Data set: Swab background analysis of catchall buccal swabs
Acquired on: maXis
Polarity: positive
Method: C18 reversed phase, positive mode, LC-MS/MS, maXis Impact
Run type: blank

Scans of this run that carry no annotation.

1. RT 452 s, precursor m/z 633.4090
[(193.098,100) (291.232,36) (121.067,28) (247.206,27) (359.207,21) (165.092,20) (633.407,18) (194.099,17) (133.086,14) (149.071,14)]

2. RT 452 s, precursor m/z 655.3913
[(655.391,100) (653.399,6) (569.282,2) (271.157,2) (260.112,2) (507.329,2) (193.096,2) (319.172,1) (649.304,1) (559.673,1)]

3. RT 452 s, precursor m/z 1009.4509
[(1009.450,100) (1007.488,26) (609.273,5) (155.070,4) (103.076,3) (610.286,3) (423.158,3) (217.109,2) (477.234,2) (261.129,2)]

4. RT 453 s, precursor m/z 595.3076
[(595.307,100) (367.135,6) (539.281,5) (423.170,4) (155.072,4) (121.067,4) (193.096,3) (133.086,3) (315.190,3) (559.274,3)]

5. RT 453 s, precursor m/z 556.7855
[(297.045,100) (285.010,77) (103.077,76) (283.030,52) (267.000,45) (147.045,39) (155.070,36) (299.046,35) (275.145,29) (319.172,29)]

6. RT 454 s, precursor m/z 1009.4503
[(1009.450,100) (1007.487,11) (609.276,5) (155.068,4) (217.108,3) (173.080,2) (610.279,2) (193.097,2) (433.213,2) (401.173,2)]

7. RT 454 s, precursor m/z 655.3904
[(655.391,100) (653.392,13) (155.070,5) (123.093,5) (407.235,4) (290.129,4) (177.113,3) (149.068,3) (184.075,3) (219.076,3)]

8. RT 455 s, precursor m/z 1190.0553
[(155.071,100) (217.107,70) (433.206,51) (389.180,42) (173.082,36) (605.278,28) (261.134,23) (649.304,22) (821.376,18) (477.232,15)]

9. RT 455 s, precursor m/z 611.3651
[(611.365,100) (609.361,11) (407.224,4) (259.102,4) (433.208,3) (132.053,3) (463.299,3) (123.090,3) (559.290,3) (103.077,3)]

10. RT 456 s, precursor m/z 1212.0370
[(1212.042,100) (155.070,41) (217.108,18) (433.203,13) (1201.041,11) (1201.557,9) (173.082,9) (1209.527,8) (1209.038,8) (649.303,7)]

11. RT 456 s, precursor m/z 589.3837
[(193.097,100) (315.180,42) (209.117,28) (194.100,28) (291.230,23) (149.069,20) (133.090,19) (587.839,18) (587.344,18) (537.288,16)]

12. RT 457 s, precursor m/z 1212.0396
[(1212.041,100) (155.070,52) (433.204,22) (217.109,19) (1201.052,10) (649.299,10) (156.074,9) (389.183,9) (173.080,9) (1200.562,9)]

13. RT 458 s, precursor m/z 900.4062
[(900.408,100) (155.070,9) (217.108,8) (433.204,5) (111.045,4) (173.081,4) (297.122,4) (297.045,4) (397.208,3) (103.074,3)]

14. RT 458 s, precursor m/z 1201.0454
[(155.071,100) (217.108,47) (433.205,47) (173.081,37) (199.097,35) (1201.063,26) (1201.045,24) (156.073,22) (984.457,21) (876.893,21)]

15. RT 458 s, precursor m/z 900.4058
[(900.408,100) (155.070,10) (217.106,9) (433.208,7) (103.075,5) (156.072,4) (897.908,4) (299.043,4) (218.106,3) (147.101,3)]

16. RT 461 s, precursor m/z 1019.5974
[(1019.599,100) (155.069,38) (103.075,26) (133.083,20) (219.076,15) (401.179,14) (147.102,13) (217.102,13) (292.232,12) (208.101,12)]

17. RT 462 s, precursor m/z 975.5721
[(975.574,100) (972.938,9) (155.071,9) (133.089,7) (973.422,7) (281.246,6) (319.167,6) (811.515,5) (255.155,5) (103.076,4)]

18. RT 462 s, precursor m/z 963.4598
[(963.461,100) (297.046,13) (155.070,12) (960.508,11) (298.048,10) (959.503,9) (961.515,9) (217.107,7) (297.123,7) (433.203,6)]

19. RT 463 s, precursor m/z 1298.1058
[(155.071,100) (217.108,53) (433.207,46) (173.081,30) (389.179,28) (261.135,22) (605.279,18) (649.305,16) (434.209,13) (218.112,10)]

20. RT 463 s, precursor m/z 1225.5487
[(1225.547,100) (609.282,4) (217.108,3) (401.179,3) (297.118,3) (155.074,3) (617.282,3) (173.084,2) (219.069,2) (825.391,2)]

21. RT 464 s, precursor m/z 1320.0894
[(1320.088,100) (155.072,59) (217.106,32) (433.205,27) (156.075,11) (1308.597,10) (1317.077,10) (111.046,9) (389.177,9) (173.082,9)]

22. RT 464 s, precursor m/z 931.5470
[(931.547,100) (193.095,10) (173.084,10) (281.247,7) (217.106,7) (831.462,7) (433.214,7) (155.071,6) (220.077,6) (194.102,5)]

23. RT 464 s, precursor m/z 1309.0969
[(155.071,100) (217.107,50) (433.202,48) (173.083,31) (389.179,29) (261.131,25) (605.281,24) (640.301,15) (1309.105,15) (156.076,14)]

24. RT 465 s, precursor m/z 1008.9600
[(1008.959,100) (155.071,16) (217.105,15) (433.207,9) (649.304,8) (459.251,7) (173.081,6) (261.133,6) (111.044,5) (156.078,5)]

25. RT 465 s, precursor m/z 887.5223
[(887.522,100) (787.427,6) (281.248,6) (291.230,6) (103.076,4) (722.461,4) (173.081,4) (151.084,4) (133.085,4) (177.112,3)]

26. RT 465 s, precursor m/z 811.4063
[(811.407,100) (155.071,10) (808.405,7) (103.075,6) (367.189,5) (639.258,4) (147.104,4) (217.111,4) (218.119,4) (193.097,4)]

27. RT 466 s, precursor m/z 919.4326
[(919.434,100) (155.069,8) (299.043,8) (173.086,8) (103.074,7) (314.063,7) (217.107,6) (149.070,5) (774.932,5) (433.207,5)]

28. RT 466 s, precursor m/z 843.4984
[(843.499,100) (743.412,11) (281.248,7) (367.189,5) (744.419,4) (700.421,4) (103.077,4) (291.234,4) (237.089,3) (699.422,3)]

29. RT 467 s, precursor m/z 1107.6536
[(1107.655,100) (942.606,10) (217.108,10) (133.086,9) (1104.504,8) (291.235,7) (943.602,6) (309.198,6) (1105.509,5) (941.595,5)]

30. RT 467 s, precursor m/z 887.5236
[(887.524,100) (885.523,13) (103.075,12) (155.074,12) (885.452,12) (365.168,11) (883.460,11) (884.958,10) (885.389,10) (787.441,10)]

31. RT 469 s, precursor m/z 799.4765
[(799.477,100) (699.386,10) (281.252,7) (155.072,6) (103.076,5) (700.391,4) (177.113,3) (175.051,3) (433.209,3) (173.086,3)]

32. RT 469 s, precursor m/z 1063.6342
[(1063.635,100) (155.074,9) (898.576,6) (193.099,5) (133.086,5) (291.236,5) (897.571,5) (899.577,4) (217.109,3) (173.083,3)]

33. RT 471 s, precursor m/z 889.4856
[(889.486,100) (887.527,39) (887.389,30) (103.078,16) (155.071,16) (627.374,7) (217.108,6) (129.092,6) (147.104,6) (149.070,6)]

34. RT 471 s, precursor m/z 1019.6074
[(1019.606,100) (854.551,7) (247.209,4) (193.098,4) (919.522,3) (291.234,3) (855.548,3) (133.085,3) (1017.962,3) (292.239,3)]

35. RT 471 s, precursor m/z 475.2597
[(393.180,100) (475.259,58) (349.192,39) (394.185,28) (149.073,10) (299.064,8) (350.192,8) (281.051,7) (300.062,6) (378.271,6)]

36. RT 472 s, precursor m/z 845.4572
[(845.458,100) (843.503,10) (103.077,3) (240.099,3) (842.500,3) (155.071,3) (223.090,3) (147.102,2) (123.090,2) (743.402,2)]

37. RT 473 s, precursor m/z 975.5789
[(975.580,100) (810.520,4) (811.530,4) (193.098,3) (291.236,3) (973.473,3) (134.093,3) (247.206,3) (319.164,2) (831.503,2)]

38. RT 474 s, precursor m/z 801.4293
[(801.430,100) (799.476,7) (147.103,4) (155.070,4) (798.475,3) (103.076,3) (797.473,2) (223.083,2) (240.097,2) (241.096,2)]

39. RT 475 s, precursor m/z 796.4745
[(103.076,100) (796.474,79) (239.095,76) (147.102,57) (221.086,51) (133.086,26) (265.108,24) (240.097,18) (147.047,17) (207.089,17)]

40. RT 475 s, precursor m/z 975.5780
[(975.579,100) (433.212,7) (155.072,6) (810.523,5) (319.177,4) (811.520,4) (292.237,4) (662.472,4) (499.354,3) (906.416,3)]

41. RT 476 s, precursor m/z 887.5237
[(887.524,100) (787.438,4) (743.445,4) (788.435,4) (722.463,3) (193.099,2) (407.223,2) (319.166,2) (291.230,2) (155.070,2)]

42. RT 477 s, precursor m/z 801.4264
[(801.430,100) (799.469,84) (155.071,17) (149.067,14) (433.212,13) (699.379,10) (798.525,10) (798.458,10) (217.109,10) (147.100,9)]

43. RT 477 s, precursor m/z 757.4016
[(757.402,100) (755.446,4) (103.075,2) (754.447,2) (147.105,1) (155.070,1) (655.356,1) (217.108,1) (239.095,1) (241.094,1)]

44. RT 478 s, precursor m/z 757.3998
[(757.400,100) (755.447,4) (103.076,2) (754.444,2) (147.102,1) (241.093,1) (217.109,1) (239.094,1) (173.081,1) (221.085,1)]

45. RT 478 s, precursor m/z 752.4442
[(103.076,100) (239.095,97) (752.443,84) (221.084,78) (147.102,65) (147.046,40) (240.094,31) (222.087,24) (750.363,24) (133.086,20)]

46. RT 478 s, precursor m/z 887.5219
[(887.523,100) (787.435,7) (722.472,4) (743.439,2) (193.096,2) (155.072,2) (788.442,2) (744.449,2) (147.106,2) (723.471,1)]

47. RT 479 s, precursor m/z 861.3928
[(861.394,100) (859.469,23) (155.070,10) (301.059,9) (299.063,8) (103.074,8) (217.106,7) (133.084,6) (177.112,6) (147.048,5)]

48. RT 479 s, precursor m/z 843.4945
[(843.495,100) (743.405,8) (699.417,5) (840.371,4) (840.867,4) (841.376,3) (103.078,2) (744.410,2) (700.428,2) (678.436,2)]

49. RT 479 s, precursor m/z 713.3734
[(713.374,100) (711.414,3) (103.076,3) (710.417,2) (241.096,1) (240.101,1) (147.102,1) (155.070,1) (223.081,1) (239.097,1)]

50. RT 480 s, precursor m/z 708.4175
[(103.076,100) (239.096,84) (708.417,73) (221.085,70) (147.102,43) (147.048,31) (251.114,23) (191.074,23) (240.097,22) (222.085,17)]

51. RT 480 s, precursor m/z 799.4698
[(799.469,100) (699.377,9) (655.390,6) (299.061,5) (103.076,4) (300.061,4) (281.050,3) (155.070,3) (656.396,3) (193.098,3)]

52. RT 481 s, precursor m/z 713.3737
[(713.373,100) (711.418,4) (103.076,3) (710.420,2) (241.093,1) (147.101,1) (240.098,1) (104.077,1) (611.329,1) (147.048,1)]

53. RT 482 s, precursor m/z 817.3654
[(817.366,100) (301.059,15) (815.446,15) (299.062,9) (103.075,8) (300.060,7) (217.106,7) (281.055,6) (814.408,5) (283.049,5)]

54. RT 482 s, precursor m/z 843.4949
[(843.496,100) (147.102,7) (699.417,6) (104.077,6) (103.075,6) (840.416,6) (155.068,6) (840.869,5) (743.406,5) (147.046,4)]

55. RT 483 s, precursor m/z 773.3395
[(773.341,100) (301.059,9) (300.062,6) (299.062,5) (283.049,5) (103.075,4) (282.050,3) (771.414,3) (770.384,3) (281.051,2)]

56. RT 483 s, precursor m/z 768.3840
[(299.062,100) (281.051,51) (300.062,22) (301.059,18) (768.383,17) (103.076,15) (282.052,14) (147.103,7) (283.048,7) (323.100,3)]

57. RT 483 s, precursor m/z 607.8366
[(103.076,100) (225.043,69) (147.102,50) (147.047,40) (299.063,22) (597.311,22) (407.224,21) (129.072,20) (207.086,20) (226.047,20)]

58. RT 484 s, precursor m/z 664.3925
[(239.095,100) (103.076,88) (221.084,63) (664.391,54) (147.047,38) (147.102,35) (207.087,31) (251.111,28) (222.087,21) (191.074,18)]

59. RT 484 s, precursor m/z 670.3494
[(670.350,100) (668.397,4) (667.387,3) (123.091,2) (523.321,2) (567.303,2) (507.375,2) (173.082,1)]

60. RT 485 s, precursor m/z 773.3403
[(773.340,100) (301.060,13) (300.062,6) (771.420,5) (299.062,4) (281.049,4) (103.077,3) (302.060,3) (770.388,3) (155.066,3)]
